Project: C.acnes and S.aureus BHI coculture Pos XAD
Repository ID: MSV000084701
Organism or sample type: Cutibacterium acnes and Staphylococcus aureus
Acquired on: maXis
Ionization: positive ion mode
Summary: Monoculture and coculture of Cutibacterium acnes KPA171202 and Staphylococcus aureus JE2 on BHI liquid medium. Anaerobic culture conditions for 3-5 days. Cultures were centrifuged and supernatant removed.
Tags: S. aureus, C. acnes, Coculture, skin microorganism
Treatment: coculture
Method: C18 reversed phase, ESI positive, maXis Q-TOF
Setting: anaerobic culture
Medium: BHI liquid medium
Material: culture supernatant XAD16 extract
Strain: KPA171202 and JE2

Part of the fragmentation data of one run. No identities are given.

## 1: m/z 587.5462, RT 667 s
strong (>30%): 587.5500
medium (5-30%): 132.9894 176.0706 183.0119 210.0503 315.1171 323.0892 410.1590 585.3252 585.4781
weak (<5%): 111.0579 155.0798 173.0872 185.9657 316.0224 422.0924

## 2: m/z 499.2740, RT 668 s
strong (>30%): 499.2759
medium (5-30%): 156.9415 176.0607 180.1007 191.0335 210.0518 215.0280 229.0980 232.0492 241.1514 273.1868 324.1342 495.8337 497.2290 497.2761
weak (<5%): 103.9732 201.0968 252.0266

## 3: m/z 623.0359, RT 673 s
strong (>30%): 477.9917 540.0043 558.0166 623.0275
medium (5-30%): 125.9887 269.9309 291.9415 311.9491 329.9512 331.9509 351.9540 393.9582 413.9793 415.9703 455.9820 475.9878 541.0101 560.1283

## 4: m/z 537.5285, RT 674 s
strong (>30%): 282.2768
medium (5-30%): 281.2910 283.2802 284.2820 299.3008 309.0979 365.1608 490.2730 499.2758 500.2609
weak (<5%): 253.0427 282.2408 300.3113 309.1693 347.2147 366.1716 491.2665 535.2908

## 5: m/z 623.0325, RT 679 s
strong (>30%): 477.9908 540.0065 558.0239 623.0272
medium (5-30%): 175.0319 176.0632 246.9230 264.1675 289.9425 329.9528 340.3593 353.9553 391.9647 393.9671 415.9682 475.9917 620.2003 621.2541

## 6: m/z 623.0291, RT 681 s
strong (>30%): 477.9883 540.0048 623.0346
medium (5-30%): 132.9863 183.9529 204.0587 269.9409 290.0006 331.9564 353.9550 413.9801 415.9657 455.9829 457.9764 467.2003 475.9908 541.0059 558.0248

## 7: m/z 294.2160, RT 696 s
strong (>30%): 249.1596
medium (5-30%): 125.0713 134.0922 137.0697 151.1099 164.1060 173.0980 174.0907 184.9780 191.1214 192.1177 193.1306 204.0943 221.1672 247.1448 250.1598 292.1966 294.2183

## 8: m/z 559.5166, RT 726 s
strong (>30%): 559.5158
medium (5-30%): 175.0370 176.0712 224.9796
weak (<5%): 197.0818 259.1115 273.1473 328.0155 403.0605 447.1761 492.1674 557.3531

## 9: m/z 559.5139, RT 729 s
strong (>30%): 559.5170
medium (5-30%): 130.0627 175.0298 176.0663 204.0630 211.0234 236.1223 245.1081 251.0241 465.2495 557.2881
weak (<5%): 203.1030 381.2178 453.1143

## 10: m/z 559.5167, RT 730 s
strong (>30%): 559.5152
medium (5-30%): 158.9662 175.0354 274.1281 281.0565 353.1443
weak (<5%): 132.9867 133.9699 134.0124 210.0391 257.2080 260.0912 286.1129 287.0210 354.1478 445.1192 455.1224 557.1797

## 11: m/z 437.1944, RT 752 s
strong (>30%): 437.1905
medium (5-30%): 172.0324 175.0301 176.0645 187.0748 253.0259 339.0991 372.1804 377.1860 379.1846 391.2103

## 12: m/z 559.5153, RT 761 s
strong (>30%): 559.5203
medium (5-30%): 164.9908 176.0686 187.0179 227.0964 230.1924 247.0293 251.0830 296.0295 298.0921 348.1033 351.0295 370.1697 393.2032 484.2803

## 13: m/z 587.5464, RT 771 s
strong (>30%): 587.5455
medium (5-30%): 175.0313
weak (<5%): 158.9588 176.0631 280.0549 319.1389 359.2198 369.1003 372.1712 385.1580 405.0919 437.1978 541.2449

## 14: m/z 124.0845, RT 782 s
strong (>30%): 124.0842
medium (5-30%): 107.0593
weak (<5%): 105.0690

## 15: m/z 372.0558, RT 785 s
strong (>30%): 124.0852
medium (5-30%): 115.9629 130.0654 151.0478 157.0719 172.1221 179.0813 212.1430 214.0835 229.0619 233.0234 255.0675 256.1405 280.1697 294.0678 296.0681 301.0247 324.2223

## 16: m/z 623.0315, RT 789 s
strong (>30%): 477.9876 540.0045 623.0323
medium (5-30%): 269.9361 289.9433 331.9527 351.9583 353.9545 393.9679 395.9662 413.9745 415.9749 455.9872 475.9935 541.0057 558.0166
weak (<5%): 245.9363 349.9665

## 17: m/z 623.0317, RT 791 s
strong (>30%): 477.9879 540.0046 558.0171 623.0319
medium (5-30%): 289.9390 331.9496 351.9576 353.9597 393.9683 413.9743 415.9717 455.9852 457.9808 475.9936 478.9871 541.0048
weak (<5%): 287.9447 291.9393

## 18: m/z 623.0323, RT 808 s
strong (>30%): 477.9898 540.0073 623.0316
medium (5-30%): 331.9512 351.9608 373.9656 393.9685 395.9647 413.9765 415.9739 455.9856 457.9862 475.9951 478.9879 541.0082 558.0168
weak (<5%): 290.9260 353.9542

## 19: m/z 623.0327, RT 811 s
strong (>30%): 477.9886 540.0057 558.0162 623.0314
medium (5-30%): 289.9417 331.9520 351.9613 353.9571 393.9698 413.9760 415.9732 455.9878 457.9860 475.9921 541.0075
weak (<5%): 391.9745 476.9976 478.9888

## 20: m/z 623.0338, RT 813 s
strong (>30%): 477.9892 540.0065 623.0308
medium (5-30%): 289.9422 291.9392 329.9605 331.9532 351.9592 353.9582 393.9702 413.9755 415.9687 455.9868 457.9852 475.9939 478.9877 541.0100 558.0183
